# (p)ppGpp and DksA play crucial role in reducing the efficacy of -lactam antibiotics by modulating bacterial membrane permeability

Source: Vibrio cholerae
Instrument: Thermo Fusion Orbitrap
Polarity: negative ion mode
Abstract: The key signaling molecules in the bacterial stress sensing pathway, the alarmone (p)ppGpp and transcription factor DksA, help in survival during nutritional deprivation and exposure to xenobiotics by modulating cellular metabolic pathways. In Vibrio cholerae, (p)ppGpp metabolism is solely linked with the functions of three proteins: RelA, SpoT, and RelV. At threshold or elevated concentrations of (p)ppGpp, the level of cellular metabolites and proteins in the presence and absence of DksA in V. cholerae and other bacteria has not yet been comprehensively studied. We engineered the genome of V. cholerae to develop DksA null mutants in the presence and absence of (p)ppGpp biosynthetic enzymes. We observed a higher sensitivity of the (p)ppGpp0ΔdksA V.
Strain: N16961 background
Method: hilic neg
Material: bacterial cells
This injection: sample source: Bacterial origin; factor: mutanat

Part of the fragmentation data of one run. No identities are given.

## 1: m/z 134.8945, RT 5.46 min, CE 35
52.077 (16), 59.013 (52), 71.973 (18), 92.025 (23), 99.925 (25), 107.050 (20), 112.866 (19), 134.894 (100)

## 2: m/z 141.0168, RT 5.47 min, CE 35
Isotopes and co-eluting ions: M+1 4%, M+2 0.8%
59.014 (100)

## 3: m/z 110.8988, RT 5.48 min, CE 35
59.934 (55), 68.004 (51), 88.082 (52), 98.999 (59), 110.899 (100)

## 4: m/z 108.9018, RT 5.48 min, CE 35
51.355 (91), 53.548 (100), 80.146 (91), 81.351 (97)

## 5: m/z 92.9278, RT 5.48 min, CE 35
51.125 (38), 59.013 (42), 65.014 (100), 68.963 (38)

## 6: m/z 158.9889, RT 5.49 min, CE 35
59.014 (100), 60.017 (4), 61.018 (5)

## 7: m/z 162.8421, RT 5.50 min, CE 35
61.988 (21), 85.954 (18), 112.840 (20), 116.071 (30), 162.838 (100)

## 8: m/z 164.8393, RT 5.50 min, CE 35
64.141 (33), 111.161 (35), 113.161 (34), 115.878 (31), 117.293 (32), 121.029 (100), 130.821 (31), 164.836 (60)

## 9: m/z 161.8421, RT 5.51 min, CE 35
51.514 (28), 52.272 (26), 53.125 (27), 58.354 (37), 60.313 (29), 62.609 (31), 74.593 (28), 84.391 (26), 116.071 (100), 121.573 (37), 122.054 (34), 129.068 (28)

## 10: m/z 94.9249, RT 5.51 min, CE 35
51.747 (77), 53.601 (78), 54.656 (74), 55.307 (74), 69.974 (82), 70.737 (85), 76.360 (82), 76.970 (100), 79.933 (73), 86.178 (90), 88.228 (91)

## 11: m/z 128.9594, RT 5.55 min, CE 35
52.274 (80), 52.317 (69), 57.034 (100), 63.571 (79), 64.174 (77), 79.196 (89), 86.477 (79), 87.741 (97), 93.747 (72), 105.040 (81)

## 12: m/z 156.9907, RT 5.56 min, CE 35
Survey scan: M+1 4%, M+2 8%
59.014 (100)
